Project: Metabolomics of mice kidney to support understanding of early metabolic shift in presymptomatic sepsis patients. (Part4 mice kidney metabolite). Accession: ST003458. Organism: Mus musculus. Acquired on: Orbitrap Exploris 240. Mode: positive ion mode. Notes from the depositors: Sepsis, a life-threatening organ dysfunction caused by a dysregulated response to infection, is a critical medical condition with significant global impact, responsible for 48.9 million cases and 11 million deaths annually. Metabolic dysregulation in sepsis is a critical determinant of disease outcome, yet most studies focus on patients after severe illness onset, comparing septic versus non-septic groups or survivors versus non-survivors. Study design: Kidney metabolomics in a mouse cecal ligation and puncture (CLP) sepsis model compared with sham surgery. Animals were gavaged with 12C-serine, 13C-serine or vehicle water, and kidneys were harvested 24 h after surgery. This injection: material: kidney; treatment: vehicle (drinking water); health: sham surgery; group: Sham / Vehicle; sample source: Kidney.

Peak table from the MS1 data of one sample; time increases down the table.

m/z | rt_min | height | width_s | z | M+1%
427.328 | 8.80 | 4.5e5 | 3 | - | -
474.354 | 8.80 | 4.2e5 | 4 | - | -
497.272 | 8.80 | 4.1e5 | 4 | - | -
901.533 | 8.80 | 3.3e5 | 3 | - | -
838.633 | 8.80 | 3.0e5 | 3 | - | -
878.546 | 8.80 | 2.9e5 | 3 | - | -
603.215 | 8.80 | 2.8e5 | 5 | - | -
428.332 | 8.80 | 2.7e5 | 3 | - | -
426.322 | 8.80 | 2.7e5 | 3 | - | -
210.668 | 8.80 | 2.6e5 | 3 | - | -
315.301 | 8.82 | 1.7e6 | 4 | 1 | 22
203.086 | 8.82 | 1.4e6 | 3 | - | -
412.336 | 8.82 | 7.3e5 | 3 | - | -
316.321 | 8.82 | 5.9e5 | 3 | - | -
499.265 | 8.82 | 3.4e5 | 4 | - | -
88.968 | 8.82 | 2.9e5 | 23 | - | -
783.553 | 8.83 | 1.8e6 | 3 | 1 | 49
444.362 | 8.83 | 1.1e6 | 5 | 1 | 30
778.596 | 8.83 | 7.1e5 | 3 | - | -
267.172 | 8.83 | 6.3e5 | 4 | - | -
660.309 | 8.83 | 2.8e5 | 78 | - | -
635.153 | 8.83 | 2.4e5 | 5 | - | -
257.211 | 8.84 | 1.4e6 | 3 | - | -
366.285 | 8.84 | 8.5e5 | 4 | - | -
349.259 | 8.84 | 7.6e5 | 5 | - | -
248.258 | 8.84 | 5.8e5 | 3 | - | -
308.936 | 8.84 | 2.6e5 | 80 | - | -
310.311 | 8.85 | 1.2e6 | 12 | 1 | 23
387.214 | 8.85 | 6.5e5 | 3 | - | -
310.201 | 8.85 | 3.4e5 | 3 | - | -
239.070 | 8.85 | 2.6e5 | 3 | - | -
335.126 | 8.86 | 1.3e6 | 3 | 1 | 18
163.039 | 8.87 | 1.5e6 | 5 | 1 | 11
195.102 | 8.87 | 5.6e5 | 4 | - | -
265.216 | 8.87 | 5.3e5 | 4 | - | -
223.097 | 8.87 | 3.5e5 | 3 | - | -
266.209 | 8.88 | 1.3e6 | 3 | - | -
269.248 | 8.88 | 5.6e5 | 5 | - | -
332.293 | 8.89 | 2.9e5 | 7 | 1 | 34
251.128 | 8.90 | 2.9e5 | 3 | - | -
361.222 | 8.91 | 1.8e6 | 3 | 1 | 17
383.204 | 8.91 | 8.1e5 | 3 | 1 | 21
378.249 | 8.91 | 2.5e5 | 3 | - | -
223.064 | 8.93 | 1.4e6 | 3 | - | -
167.055 | 8.93 | 8.5e5 | 3 | - | -
129.055 | 8.93 | 6.5e5 | 4 | - | -
298.082 | 8.93 | 6.4e5 | 3 | - | -
299.062 | 8.93 | 4.3e5 | 3 | - | -
299.079 | 8.93 | 4.2e5 | 3 | - | -
203.128 | 8.93 | 4.0e5 | 5 | - | -
411.094 | 8.93 | 3.6e5 | 3 | - | -
281.173 | 8.93 | 3.4e5 | 4 | - | -
149.045 | 8.93 | 3.4e5 | 3 | - | -
217.143 | 8.93 | 2.9e5 | 10 | - | -
143.070 | 8.93 | 2.6e5 | 8 | - | -
222.183 | 8.94 | 1.5e6 | 4 | 1 | 17
371.101 | 8.94 | 7.8e5 | 3 | 1 | 27
381.298 | 8.94 | 3.5e5 | 12 | - | -
181.071 | 8.94 | 2.6e5 | 3 | - | -
317.115 | 8.97 | 4.9e5 | 4 | - | -
181.049 | 8.97 | 4.0e5 | 4 | - | -
345.185 | 8.97 | 2.8e5 | 3 | - | -
233.211 | 8.98 | 4.8e5 | 4 | - | -
698.264 | 8.99 | 2.8e5 | 11 | - | -
332.331 | 8.99 | 2.7e5 | 4 | - | -
185.117 | 9.00 | 2.0e6 | 4 | - | -
399.235 | 9.01 | 6.4e5 | 4 | 1 | 24
359.243 | 9.01 | 3.4e5 | 3 | - | -
277.237 | 9.01 | 2.6e5 | 3 | - | -
293.209 | 9.02 | 2.5e5 | 3 | - | -
271.227 | 9.04 | 1.4e6 | 5 | 1 | 16
285.242 | 9.04 | 7.8e5 | 4 | - | -
292.285 | 9.04 | 6.3e5 | 3 | - | -
251.201 | 9.04 | 2.9e5 | 19 | - | -
355.215 | 9.04 | 2.9e5 | 3 | - | -
275.222 | 9.05 | 6.3e5 | 5 | - | -
275.258 | 9.05 | 6.3e5 | 4 | - | -
191.086 | 9.06 | 2.6e6 | 3 | 1 | 17
233.190 | 9.06 | 2.3e6 | 3 | 1 | 16
163.112 | 9.06 | 3.7e5 | 7 | - | -
415.248 | 9.06 | 3.1e5 | 5 | - | -
397.237 | 9.07 | 6.3e5 | 7 | - | -
392.281 | 9.07 | 5.0e5 | 6 | - | -
659.482 | 9.07 | 2.4e5 | 11 | - | -
380.301 | 9.08 | 1.6e6 | 6 | 1 | 20
719.492 | 9.08 | 6.5e5 | 3 | - | -
357.245 | 9.08 | 4.1e5 | 5 | - | -
838.742 | 9.08 | 3.2e5 | 7 | - | -
375.255 | 9.08 | 2.9e5 | 4 | - | -
406.296 | 9.08 | 2.6e5 | 3 | - | -
790.756 | 9.09 | 3.8e5 | 16 | - | -
130.159 | 9.09 | 2.5e5 | 84 | - | -
835.216 | 9.10 | 4.2e5 | 13 | - | -
747.510 | 9.10 | 3.6e5 | 7 | - | -
887.290 | 9.10 | 3.0e5 | 5 | - | -
321.167 | 9.11 | 6.3e5 | 3 | - | -
297.083 | 9.11 | 5.5e5 | 3 | - | -
200.201 | 9.12 | 1.1e6 | 5 | - | -
712.482 | 9.12 | 3.4e5 | 8 | - | -
416.368 | 9.14 | 2.6e6 | 4 | 1 | 27
